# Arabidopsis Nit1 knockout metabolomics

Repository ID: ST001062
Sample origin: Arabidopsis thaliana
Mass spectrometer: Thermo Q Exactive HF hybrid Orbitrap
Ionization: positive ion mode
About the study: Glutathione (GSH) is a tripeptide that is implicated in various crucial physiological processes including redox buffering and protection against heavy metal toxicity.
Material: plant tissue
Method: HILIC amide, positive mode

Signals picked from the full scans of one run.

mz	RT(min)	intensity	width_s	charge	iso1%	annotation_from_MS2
229.1548	6.67	1.3e9	2	1	12	C11H21N2O3+
212.1283	6.67	1.8e7	2	1	7
385.0534	6.67	1.7e7	2	1	17
332.1342	6.67	1.2e7	3	1	15	C14H22NO8+
339.1190	6.68	1.6e7	2	1	18	C15H19N2O7+
267.1108	6.69	1.7e7	2	1	12
143.0816	6.69	2.5e8	2	1	7	C6H11N2O2+
276.1379	6.69	1.6e7	2	1	12
203.2233	6.71	4.4e7	6	1	11
131.1180	6.73	6.6e7	4	1	6	C6H14N2O [M+H]+
114.0915	6.73	1.2e7	4	1	7
205.0974	6.73	1.4e7	3	1	11	C11H13N2O2+
166.0864	6.75	1.4e8	3	1	10	C9H12NO2+
120.0809	6.75	3.6e7	3	1	0	C8H10N+
241.9982	6.75	3.1e7	2	1	9
337.0721	6.82	4.4e7	3	1	11
208.0139	6.86	1.2e7	3	1	7
132.1020	6.87	3.2e7	4	1	7
122.9246	6.99	2.8e8	13	1	1
252.0457	6.99	2.0e7	13	1	11
290.8474	7.00	1.5e8	12	-	-
292.8454	7.01	4.4e7	12	1	3
458.7703	7.01	2.3e7	11	1	6
542.7318	7.01	1.6e7	9	1	7
206.8861	7.02	1.0e8	12	1	2
374.8089	7.02	2.3e7	11	1	5
156.0422	7.03	4.8e7	3	-	-
127.1428	7.03	2.1e7	2	-	-
118.0863	7.03	1.5e7	2	-	-
165.0988	7.05	9.8e7	4	1	5
156.0422	7.05	6.0e7	2	1	5
127.1428	7.05	9.5e7	2	1	5
118.0863	7.05	5.6e7	3	1	5
132.1020	7.06	8.2e7	3	1	6	C6H14NO2+
86.0965	7.06	2.0e7	3	1	6	C5H12N+
354.1188	7.10	1.9e7	3	1	16	C16H20NO8+
321.0950	7.11	1.2e7	3	1	12
229.1550	7.13	3.0e7	5	1	11
363.0957	7.19	2.1e7	2	1	17
263.0531	7.19	1.6e7	3	1	8
321.0949	7.24	9.3e7	3	1	12
138.0549	7.26	6.1e7	2	1	8	C7H8NO2+
176.0110	7.27	1.4e7	3	1	7
72.0809	7.28	3.0e7	1	-	-
150.0584	7.28	2.5e7	4	1	6	Methionine, C5H11NO2S [M+H]+
136.0791	7.29	7.6e8	3	1	0	C5H14NOS+
119.0526	7.29	9.2e7	3	1	6	C5H11OS+
137.0823	7.29	4.1e7	3	1	3
101.0421	7.29	2.3e7	3	1	6
174.0351	7.29	1.6e7	3	1	5
72.0809	7.29	3.3e7	3	1	4
425.0847	7.32	5.9e7	3	1	18
404.1554	7.32	3.5e7	3	1	18
304.0795	7.32	2.1e7	3	1	10
86.0601	7.34	2.7e7	3	1	4
103.0867	7.34	2.5e7	3	1	5
263.0530	7.36	1.5e7	3	1	8
219.0267	7.37	1.9e8	8	1	7
197.0325	7.38	1.2e7	3	1	6
159.0765	7.39	2.3e7	3	1	9
122.0635	7.39	9.9e7	3	1	0	C4H12NOS+
105.0370	7.39	6.2e7	3	1	4	C4H9OS+
253.0587	7.40	1.3e7	3	1	8
203.0528	7.41	5.4e7	8	1	7
233.0247	7.41	2.5e7	5	1	7
312.1306	7.41	2.3e7	3	1	12	C12H18N5O5+
162.0762	7.42	2.0e7	3	1	7	Glutamic acid gamma methyl ester, C6H11NO4 [M+H]+
89.0710	7.45	1.9e7	2	1	3
252.0305	7.45	1.5e7	2	1	6
214.0750	7.45	1.5e7	2	1	7
335.0743	7.47	7.3e7	3	1	13
307.0793	7.47	5.9e7	3	1	11
291.1054	7.47	1.5e7	3	1	11
319.1003	7.47	1.3e7	3	1	11
146.0925	7.48	3.7e8	2	1	0	4-guanidinobutanoic acid, C5H11N3O2 [M+H]+
147.0957	7.48	2.0e7	2	-	-
241.1549	7.49	4.8e7	11	1	14	C12H21N2O3+
391.1270	7.49	2.0e7	2	1	18
372.1149	7.50	6.4e7	3	1	14	C13H26NO7S2+
210.0619	7.50	6.4e7	3	1	8
353.1711	7.50	4.4e7	2	1	17	C17H25N2O6+
195.0688	7.50	2.5e7	9	1	7
246.1338	7.50	2.3e7	2	1	12	C11H20NO5+
469.0983	7.50	1.7e7	3	1	15
328.1394	7.50	1.4e7	2	1	17
452.0717	7.50	1.3e7	3	1	16
280.1757	7.52	8.2e7	3	1	13	C12H26NO6+
160.0792	7.52	1.2e7	4	1	7	C7H14NOS+
132.1132	7.53	1.2e8	2	1	6
302.1350	7.53	6.0e7	2	1	13	C12H20N3O6+
115.0867	7.53	4.5e7	2	1	6	C5H11N2O+
72.0809	7.53	1.4e7	1	1	11
98.0602	7.54	1.2e7	2	1	5	C5H8NO+
118.0863	7.54	1.7e8	2	1	5
72.0809	7.54	3.4e7	2	1	5
162.0503	7.56	1.2e7	2	1	7
90.9767	7.58	1.4e7	1	-	-
256.0227	7.58	1.2e7	3	1	7
482.0200	7.59	5.4e7	5	1	15
460.0380	7.59	3.1e7	6	1	14
